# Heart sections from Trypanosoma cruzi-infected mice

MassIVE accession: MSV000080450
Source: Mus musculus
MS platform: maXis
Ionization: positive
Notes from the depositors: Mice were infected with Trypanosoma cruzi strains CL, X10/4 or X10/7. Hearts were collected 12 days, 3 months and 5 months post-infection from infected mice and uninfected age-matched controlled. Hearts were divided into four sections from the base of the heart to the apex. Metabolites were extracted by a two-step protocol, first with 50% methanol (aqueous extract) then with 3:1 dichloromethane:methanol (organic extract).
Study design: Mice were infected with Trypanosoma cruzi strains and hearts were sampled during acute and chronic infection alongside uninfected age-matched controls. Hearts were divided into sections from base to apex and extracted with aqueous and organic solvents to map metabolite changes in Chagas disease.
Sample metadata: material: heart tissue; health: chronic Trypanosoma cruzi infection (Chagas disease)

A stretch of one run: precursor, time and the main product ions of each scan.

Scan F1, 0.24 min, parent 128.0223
#1 [82.0159,10]
#2 [83.0166,7]
#3 [84.0848,4]
#4 [86.9951,68]
#5 [87.9984,10]
#6 [96.9937,12]
#7 [100.0268,25]
#8 [105.0063,100]
#9 [106.0082,5]
#10 [110.0115,5]
#11 [118.0365,29]
#12 [123.0173,73]
#13 [124.0172,11]
#14 [125.0157,8]
#15 [128.0226,16]

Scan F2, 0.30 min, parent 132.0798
#1 [87.0583,16]
#2 [87.0830,4]
#3 [90.0579,100]
#4 [114.0693,7]
#5 [132.0802,73]

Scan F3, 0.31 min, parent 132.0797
#1 [87.0577,23]
#2 [87.0832,9]
#3 [90.0574,100]
#4 [114.0685,6]
#5 [132.0798,80]

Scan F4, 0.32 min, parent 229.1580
#1 [96.0842,10]
#2 [96.9233,3]
#3 [98.0656,4]
#4 [114.0568,16]
#5 [114.0925,6]
#6 [124.0794,10]
#7 [126.0923,5]
#8 [142.0886,65]
#9 [143.0936,5]
#10 [169.9897,10]
#11 [229.1590,100]

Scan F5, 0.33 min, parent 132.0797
#1 [86.0977,4]
#2 [87.0573,11]
#3 [90.0583,100]
#4 [114.0678,9]
#5 [115.0538,6]
#6 [132.0794,59]

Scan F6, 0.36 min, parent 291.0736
#1 [103.0419,12]
#2 [110.0803,5]
#3 [133.0201,6]
#4 [136.0524,17]
#5 [140.0713,4]
#6 [142.9458,5]
#7 [154.0650,6]
#8 [159.0305,100]
#9 [162.1165,26]
#10 [164.0074,4]
#11 [169.9897,17]
#12 [176.0427,4]
#13 [184.0176,13]
#14 [186.9158,5]
#15 [231.0165,5]
#16 [231.9401,7]
#17 [271.9403,5]
#18 [291.0717,17]

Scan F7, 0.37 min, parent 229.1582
#1 [96.0839,13]
#2 [98.0640,4]
#3 [114.0596,7]
#4 [114.0938,5]
#5 [116.0756,3]
#6 [124.0808,5]
#7 [136.0532,2]
#8 [142.0894,52]
#9 [143.0929,6]
#10 [148.0644,2]
#11 [169.9902,8]
#12 [229.1579,100]

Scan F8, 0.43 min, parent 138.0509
#1 [82.0427,20]
#2 [83.0269,5]
#3 [92.0275,6]
#4 [94.0424,34]
#5 [110.0379,100]
#6 [119.0378,76]
#7 [128.0483,5]
#8 [138.0505,20]

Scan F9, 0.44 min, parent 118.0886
#1 [83.0517,9]
#2 [103.0554,38]
#3 [105.0440,4]
#4 [118.0906,100]

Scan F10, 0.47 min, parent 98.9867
#1 [80.9769,18]
#2 [98.9882,100]

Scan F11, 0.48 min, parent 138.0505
#1 [82.0426,19]
#2 [92.0264,6]
#3 [94.0425,34]
#4 [110.0376,100]
#5 [119.0372,85]
#6 [120.0229,6]
#7 [138.0508,29]

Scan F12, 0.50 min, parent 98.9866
#1 [80.9755,17]
#2 [81.9866,4]
#3 [98.9856,100]

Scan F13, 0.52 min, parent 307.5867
#1 [76.0258,18]
#2 [84.0466,100]
#3 [85.0415,18]
#4 [86.0996,11]
#5 [88.0417,10]
#6 [113.0363,15]
#7 [123.0495,9]
#8 [130.0525,22]
#9 [131.0457,10]
#10 [137.0493,19]
#11 [139.0415,18]
#12 [142.0334,10]
#13 [159.0186,14]
#14 [175.0075,9]
#15 [177.0366,19]
#16 [185.0378,13]
#17 [199.0730,12]
#18 [231.0472,17]

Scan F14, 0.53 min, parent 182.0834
#1 [77.0408,13]
#2 [91.0554,100]
#3 [94.0675,20]
#4 [95.0513,61]
#5 [103.0562,6]
#6 [107.0535,16]
#7 [107.0732,6]
#8 [108.0784,7]
#9 [119.0522,49]
#10 [120.0554,7]
#11 [123.0453,60]
#12 [124.9554,8]
#13 [136.0793,70]
#14 [137.0766,7]
#15 [147.0455,6]
#16 [150.0584,10]
#17 [165.0595,34]
#18 [174.9950,6]

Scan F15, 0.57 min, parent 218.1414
#1 [85.0312,100]
#2 [86.0332,8]
#3 [86.0972,8]
#4 [88.0257,8]
#5 [91.9500,9]
#6 [98.9858,6]
#7 [99.0302,7]
#8 [100.9454,8]
#9 [117.0578,8]
#10 [120.9677,7]
#11 [123.0618,18]
#12 [124.0762,11]
#13 [129.0796,6]
#14 [135.0358,8]
#15 [154.9484,10]
#16 [159.0668,6]
#17 [189.0076,8]
#18 [218.1441,41]

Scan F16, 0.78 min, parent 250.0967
#1 [94.0428,12]
#2 [94.0763,6]
#3 [115.0232,11]
#4 [119.0325,5]
#5 [120.0887,9]
#6 [121.8815,5]
#7 [133.9689,5]
#8 [136.0648,100]
#9 [136.9121,6]
#10 [137.0469,16]
#11 [156.9792,7]
#12 [165.0159,9]
#13 [181.9648,7]
#14 [195.0373,11]
#15 [202.9481,7]
#16 [215.1303,6]
#17 [223.0514,5]
#18 [248.2026,7]

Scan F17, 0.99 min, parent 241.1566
#1 [80.0552,6]
#2 [86.9962,6]
#3 [90.9510,10]
#4 [94.0607,7]
#5 [98.9898,6]
#6 [102.9554,6]
#7 [105.0456,7]
#8 [107.0535,5]
#9 [114.0567,7]
#10 [116.0709,6]
#11 [116.1094,6]
#12 [117.0756,7]
#13 [136.0654,6]
#14 [137.1371,5]
#15 [152.0650,12]
#16 [172.9480,6]
#17 [193.9292,6]
#18 [241.1579,100]

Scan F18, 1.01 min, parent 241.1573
#1 [83.9959,12]
#2 [84.0828,40]
#3 [84.9596,6]
#4 [98.0955,7]
#5 [100.1151,7]
#6 [103.0542,9]
#7 [118.0801,8]
#8 [120.0837,18]
#9 [126.0582,6]
#10 [126.0874,8]
#11 [136.9290,8]
#12 [162.0733,7]
#13 [163.1388,6]
#14 [169.0251,8]
#15 [196.1136,13]
#16 [212.0762,6]
#17 [212.1146,12]
#18 [241.1580,100]

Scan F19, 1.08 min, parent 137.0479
#1 [77.0409,11]
#2 [91.0556,10]
#3 [93.0154,11]
#4 [108.0840,8]
#5 [110.0383,41]
#6 [119.0387,12]
#7 [120.0394,5]
#8 [137.0476,100]

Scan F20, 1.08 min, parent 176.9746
#1 [81.0356,13]
#2 [91.0593,11]
#3 [100.0813,12]
#4 [103.0566,15]
#5 [114.9598,16]
#6 [116.0226,10]
#7 [116.1082,15]
#8 [121.0288,15]
#9 [123.9690,10]
#10 [125.9607,11]
#11 [130.0675,100]
#12 [131.0241,13]
#13 [132.9994,11]
#14 [146.9664,10]
#15 [149.0277,18]
#16 [154.9644,13]
#17 [158.0626,29]
#18 [158.9653,14]

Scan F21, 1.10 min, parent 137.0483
#1 [80.0518,12]
#2 [82.0434,9]
#3 [92.0282,15]
#4 [110.0368,17]
#5 [119.0390,27]
#6 [137.0486,100]

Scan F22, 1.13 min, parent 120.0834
#1 [91.0563,24]
#2 [92.0549,7]
#3 [95.0518,5]
#4 [102.0452,6]
#5 [103.0570,100]
#6 [105.0477,35]
#7 [120.0840,48]

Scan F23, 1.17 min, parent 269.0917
#1 [94.0410,11]
#2 [98.9887,16]
#3 [103.9148,12]
#4 [105.0438,11]
#5 [106.0337,11]
#6 [118.9240,11]
#7 [120.0851,18]
#8 [130.0765,11]
#9 [130.9863,10]
#10 [131.0470,11]
#11 [137.0474,100]
#12 [138.1328,10]
#13 [188.9352,10]
#14 [192.9823,17]
#15 [194.0937,13]
#16 [217.9991,11]
#17 [250.0377,14]
#18 [251.0823,10]

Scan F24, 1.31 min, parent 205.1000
#1 [78.9987,7]
#2 [91.0571,19]
#3 [103.0296,8]
#4 [105.0728,8]
#5 [117.0767,11]
#6 [118.0675,100]
#7 [119.0657,7]
#8 [132.0816,23]
#9 [133.0842,9]
#10 [142.0653,37]
#11 [143.0748,30]
#12 [144.0805,39]
#13 [145.0911,10]
#14 [146.0625,61]
#15 [147.0659,26]
#16 [159.1008,9]
#17 [160.0530,8]
#18 [188.0693,28]

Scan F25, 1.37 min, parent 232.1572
#1 [77.0419,10]
#2 [84.9585,16]
#3 [85.0315,100]
#4 [90.9503,13]
#5 [93.0478,8]
#6 [100.9964,7]
#7 [112.9931,7]
#8 [113.9652,7]
#9 [114.9755,21]
#10 [119.9709,8]
#11 [125.9644,12]
#12 [131.9730,8]
#13 [136.9602,11]
#14 [146.9636,8]
#15 [151.9798,9]
#16 [153.9558,12]
#17 [157.0791,9]
#18 [171.0660,7]

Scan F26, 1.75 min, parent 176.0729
#1 [84.9619,57]
#2 [107.9520,10]
#3 [121.0327,9]
#4 [129.0574,10]
#5 [130.0683,100]
#6 [131.0042,10]
#7 [131.0707,13]
#8 [133.9818,5]
#9 [149.0253,15]
#10 [156.9365,9]
#11 [158.0666,26]
#12 [167.0240,7]
#13 [176.0728,16]

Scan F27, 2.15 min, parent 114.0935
#1 [90.9470,8]
#2 [96.0821,21]
#3 [97.0630,14]
#4 [97.0764,9]
#5 [114.0934,100]

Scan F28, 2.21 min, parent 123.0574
#1 [78.0364,3]
#2 [80.0517,70]
#3 [96.0479,24]
#4 [123.0577,100]

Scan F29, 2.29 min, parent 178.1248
#1 [84.0862,12]
#2 [90.9509,5]
#3 [91.0556,100]
#4 [92.0609,5]
#5 [96.0486,5]
#6 [119.0511,45]
#7 [129.0222,5]
#8 [130.0648,10]
#9 [131.0686,19]
#10 [132.0821,7]
#11 [153.9600,6]
#12 [159.0663,6]
#13 [178.1264,33]

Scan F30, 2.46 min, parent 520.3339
#1 [76.0248,39]
#2 [79.0576,24]
#3 [84.0463,64]
#4 [84.0842,29]
#5 [85.0428,36]
#6 [86.0983,100]
#7 [89.0625,43]
#8 [91.0556,37]
#9 [93.0717,23]
#10 [105.0724,43]
#11 [110.0744,39]
#12 [120.0831,29]
#13 [125.0021,34]
#14 [129.1056,29]
#15 [177.0346,30]
#16 [184.0743,50]
#17 [503.3112,40]
#18 [520.3348,43]

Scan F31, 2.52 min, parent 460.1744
#1 [76.0236,64]
#2 [79.0567,40]
#3 [84.0463,100]
#4 [85.0441,30]
#5 [89.0619,20]
#6 [91.0580,35]
#7 [93.0731,58]
#8 [104.1105,18]
#9 [105.0723,21]
#10 [107.0888,22]
#11 [116.0195,23]
#12 [125.0004,24]
#13 [130.0522,47]
#14 [131.0487,34]
#15 [162.0218,19]
#16 [177.0348,60]
#17 [179.0524,44]
#18 [460.1772,18]

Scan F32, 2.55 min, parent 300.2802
#1 [81.0697,28]
#2 [83.0874,23]
#3 [91.0560,20]
#4 [105.0452,30]
#5 [111.0714,25]
#6 [117.0711,25]
#7 [134.0728,21]
#8 [136.0626,20]
#9 [140.1450,26]
#10 [143.0725,23]
#11 [165.0902,38]
#12 [181.0774,21]
#13 [191.1590,21]
#14 [209.1528,80]
#15 [235.1686,100]
#16 [236.1792,34]
#17 [261.1837,33]
#18 [263.7280,25]

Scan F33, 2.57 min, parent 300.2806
#1 [83.0567,19]
#2 [85.0289,13]
#3 [105.0507,15]
#4 [117.0740,14]
#5 [123.1170,24]
#6 [126.1141,14]
#7 [127.0728,22]
#8 [134.0749,24]
#9 [135.0827,26]
#10 [140.1485,62]
#11 [153.0727,22]
#12 [159.0698,14]
#13 [164.0854,15]
#14 [171.1306,24]
#15 [191.0860,14]
#16 [209.1538,100]
#17 [235.1668,36]
#18 [275.1983,45]

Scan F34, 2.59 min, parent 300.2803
#1 [79.0568,26]
#2 [81.0728,16]
#3 [85.0308,100]
#4 [86.0349,15]
#5 [91.0555,32]
#6 [105.0729,17]
#7 [109.1011,24]
#8 [116.0654,14]
#9 [121.0668,16]
#10 [149.0598,14]
#11 [167.0885,13]
#12 [193.1239,15]
#13 [200.1503,15]
#14 [209.1722,19]
#15 [222.1824,13]
#16 [235.1703,30]
#17 [298.2002,25]
#18 [300.2774,22]

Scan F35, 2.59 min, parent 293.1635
#1 [79.0569,11]
#2 [86.9948,5]
#3 [94.0446,8]
#4 [95.0534,6]
#5 [110.0375,21]
#6 [110.1060,7]
#7 [116.9952,5]
#8 [121.0853,4]
#9 [121.1047,5]
#10 [129.0435,5]
#11 [137.0479,100]
#12 [138.0501,18]
#13 [139.1068,6]
#14 [155.0594,5]
#15 [178.0703,6]
#16 [203.0397,6]
#17 [215.0550,5]
#18 [218.1228,5]

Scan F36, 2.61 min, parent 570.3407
#1 [86.0992,44]
#2 [104.1100,33]
#3 [125.0025,50]
#4 [184.0757,100]
#5 [185.0783,6]
#6 [258.1135,4]
#7 [452.2400,5]
#8 [552.3275,7]
#9 [570.3411,11]

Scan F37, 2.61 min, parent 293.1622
#1 [79.0559,15]
#2 [81.0362,13]
#3 [95.0501,11]
#4 [105.0735,14]
#5 [107.0533,10]
#6 [110.0379,33]
#7 [123.0486,15]
#8 [129.0738,17]
#9 [131.0880,17]
#10 [136.0919,13]
#11 [137.0482,100]
#12 [138.0520,11]
#13 [140.1456,16]
#14 [155.1070,14]
#15 [185.0963,13]
#16 [202.0469,5]
#17 [217.1444,10]

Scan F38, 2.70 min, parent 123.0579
#1 [80.0520,73]
#2 [96.0467,17]
#3 [105.0433,4]
#4 [123.0564,100]

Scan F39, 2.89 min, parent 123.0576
#1 [79.0583,5]
#2 [80.0518,71]
#3 [95.0537,5]
#4 [96.0474,10]
#5 [123.0581,100]

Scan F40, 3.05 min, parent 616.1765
#1 [86.0998,4]
#2 [184.0746,7]
#3 [483.1273,15]
#4 [484.1361,5]
#5 [496.1523,8]
#6 [497.1420,38]
#7 [498.1500,100]
#8 [499.1526,30]
#9 [555.1635,5]
#10 [557.1627,74]
#11 [558.1663,23]
#12 [559.1680,6]
#13 [614.1783,4]
#14 [616.1768,61]

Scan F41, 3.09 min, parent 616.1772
#1 [483.1272,11]
#2 [484.1318,6]
#3 [496.1544,9]
#4 [497.1437,38]
#5 [498.1505,100]
#6 [499.1532,30]
#7 [555.1705,7]
#8 [557.1641,60]
#9 [558.1685,24]
#10 [559.1710,5]
#11 [616.1776,59]

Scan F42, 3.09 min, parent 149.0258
#1 [79.0562,4]
#2 [81.0725,8]
#3 [84.0462,4]
#4 [93.0339,16]
#5 [105.0474,4]
#6 [121.0413,65]
#7 [122.0367,3]
#8 [149.0262,100]

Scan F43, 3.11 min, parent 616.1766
#1 [483.1289,14]
#2 [484.1343,5]
#3 [496.1508,8]
#4 [497.1443,40]
#5 [498.1510,100]
#6 [499.1523,34]
#7 [500.1592,8]
#8 [555.1688,6]
#9 [557.1645,73]
#10 [558.1687,29]
#11 [559.1691,5]
#12 [614.1818,6]
#13 [616.1783,63]

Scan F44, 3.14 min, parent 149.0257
#1 [84.0484,6]
#2 [93.0695,7]
#3 [95.0681,9]
#4 [111.0525,11]
#5 [121.0413,89]
#6 [122.0330,8]
#7 [123.0480,6]
#8 [125.9633,7]
#9 [133.0798,6]
#10 [149.0263,100]

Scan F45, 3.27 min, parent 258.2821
#1 [81.0733,11]
#2 [91.0555,13]
#3 [98.9743,5]
#4 [105.0742,15]
#5 [114.0360,8]
#6 [119.0592,7]
#7 [119.0885,8]
#8 [134.8684,5]
#9 [135.0864,10]
#10 [149.0583,6]
#11 [164.9852,5]
#12 [188.0321,6]
#13 [199.0345,5]
#14 [225.0778,7]
#15 [239.0687,6]
#16 [240.1625,6]
#17 [240.2864,6]
#18 [258.2829,100]

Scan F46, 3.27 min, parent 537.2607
#1 [80.0519,10]
#2 [91.0568,6]
#3 [107.0876,19]
#4 [119.0878,52]
#5 [120.0935,4]
#6 [123.0578,100]
#7 [124.0609,8]
#8 [135.0827,14]
#9 [415.2157,5]

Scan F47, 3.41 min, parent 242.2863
#1 [80.0613,7]
#2 [93.0747,13]
#3 [129.0510,7]
#4 [132.9677,4]
#5 [134.0055,7]
#6 [155.0604,7]
#7 [158.0285,4]
#8 [160.0507,9]
#9 [173.0593,4]
#10 [183.1486,8]
#11 [200.1994,6]
#12 [242.2881,100]

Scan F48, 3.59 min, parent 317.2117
#1 [77.0419,8]
#2 [79.0574,15]
#3 [81.0751,6]
#4 [99.0825,6]
#5 [105.0696,10]
#6 [109.1106,11]
#7 [110.1119,9]
#8 [114.0936,10]
#9 [119.0607,7]
#10 [145.0674,7]
#11 [151.1180,7]
#12 [157.0634,7]
#13 [159.0794,6]
#14 [171.0856,7]
#15 [183.0668,7]
#16 [217.1601,8]
#17 [303.2243,10]
#18 [317.2128,100]

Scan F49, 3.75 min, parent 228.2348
#1 [81.0720,8]
#2 [88.0775,19]
#3 [97.1030,25]
#4 [104.9660,6]
#5 [116.1067,5]
#6 [117.9602,5]
#7 [120.9646,9]
#8 [121.9757,6]
#9 [130.1245,12]
#10 [135.1210,6]
#11 [141.9800,5]
#12 [142.9828,5]
#13 [143.9430,10]
#14 [144.0919,7]
#15 [170.9762,7]
#16 [210.2265,6]
#17 [214.9896,4]
#18 [228.2370,100]

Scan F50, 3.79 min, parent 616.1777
#1 [125.0044,5]
#2 [184.0755,6]
#3 [317.2075,11]
#4 [319.2255,32]
#5 [320.2570,12]
#6 [482.1160,5]
#7 [483.1249,16]
#8 [484.1253,7]
#9 [496.1567,11]
#10 [497.1444,45]
#11 [498.1494,100]
#12 [499.1541,36]
#13 [500.1575,5]
#14 [555.1674,8]
#15 [557.1634,73]
#16 [558.1667,27]
#17 [614.1785,7]
#18 [616.1768,78]

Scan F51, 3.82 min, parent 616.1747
#1 [125.0023,7]
#2 [184.0765,8]
#3 [319.2279,13]
#4 [320.2531,4]
#5 [468.1107,6]
#6 [483.1300,12]
#7 [484.1314,4]
#8 [496.1547,11]
#9 [497.1434,39]
#10 [498.1493,100]
#11 [499.1534,30]
#12 [500.1548,11]
#13 [555.1709,7]
#14 [557.1651,66]
#15 [558.1660,30]
#16 [559.1662,4]
#17 [616.1771,69]

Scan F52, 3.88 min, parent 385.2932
#1 [81.0353,10]
#2 [84.0489,9]
#3 [91.0570,11]
#4 [95.0541,11]
#5 [95.0904,18]
#6 [97.0714,12]
#7 [105.0753,12]
#8 [128.0647,13]
#9 [149.1483,10]
#10 [163.0243,10]
#11 [169.0092,10]
#12 [177.0870,12]
#13 [195.0856,14]
#14 [224.1433,13]
#15 [240.0490,10]
#16 [279.0457,12]
#17 [365.1610,11]
#18 [385.2909,100]

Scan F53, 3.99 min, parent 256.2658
#1 [74.9389,4]
#2 [77.8864,7]
#3 [77.9227,2]
#4 [81.0726,4]
#5 [84.0840,2]
#6 [85.0635,4]
#7 [88.0782,17]
#8 [89.0838,6]
#9 [116.1099,5]
#10 [124.1136,5]
#11 [130.1210,6]
#12 [151.0053,5]
#13 [194.9736,3]
#14 [223.1172,4]
#15 [228.2403,5]
#16 [234.8854,4]
#17 [256.2667,100]

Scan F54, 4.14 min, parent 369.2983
#1 [82.0683,68]
#2 [83.0535,73]
#3 [108.0507,77]
#4 [109.0657,82]
#5 [109.1076,98]
#6 [125.0052,84]
#7 [132.9430,59]
#8 [135.1235,80]
#9 [141.9607,75]
#10 [142.1627,75]
#11 [147.1217,100]
#12 [164.0439,64]
#13 [164.9933,68]
#14 [232.0866,89]
#15 [235.0454,61]
#16 [239.0905,98]
#17 [293.0655,61]
#18 [367.1960,64]

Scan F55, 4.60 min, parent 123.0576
#1 [80.0517,86]
#2 [96.0452,11]
#3 [106.0337,6]
#4 [116.9748,3]
#5 [123.0570,100]

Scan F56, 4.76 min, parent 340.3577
#1 [79.0572,11]
#2 [88.0840,16]
#3 [89.8625,14]
#4 [93.0730,18]
#5 [97.0321,10]
#6 [97.1106,16]
#7 [123.1189,9]
#8 [125.0048,12]
#9 [132.0869,10]
#10 [184.0707,10]
#11 [184.9330,10]
#12 [201.1229,14]
#13 [254.2545,9]
#14 [280.1044,13]
#15 [306.2080,9]
#16 [311.1659,12]
#17 [338.3409,20]
#18 [340.3570,100]

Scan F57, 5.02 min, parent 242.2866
#1 [79.0479,10]
#2 [95.0709,17]
#3 [131.0536,10]
#4 [145.0446,8]
#5 [176.1199,10]
#6 [189.1186,4]
#7 [242.2884,100]

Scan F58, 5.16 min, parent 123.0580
#1 [78.0374,4]
#2 [80.0517,64]
#3 [96.0483,10]
#4 [107.0681,4]
#5 [123.0582,100]

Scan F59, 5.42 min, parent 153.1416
#1 [96.0829,31]
#2 [110.0743,11]
#3 [116.1536,13]
#4 [116.9758,16]
#5 [123.0753,11]
#6 [153.1439,100]

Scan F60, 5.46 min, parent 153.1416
#1 [79.0534,10]
#2 [94.0316,9]
#3 [95.0626,9]
#4 [124.0902,11]
#5 [134.0995,5]
#6 [153.1441,100]
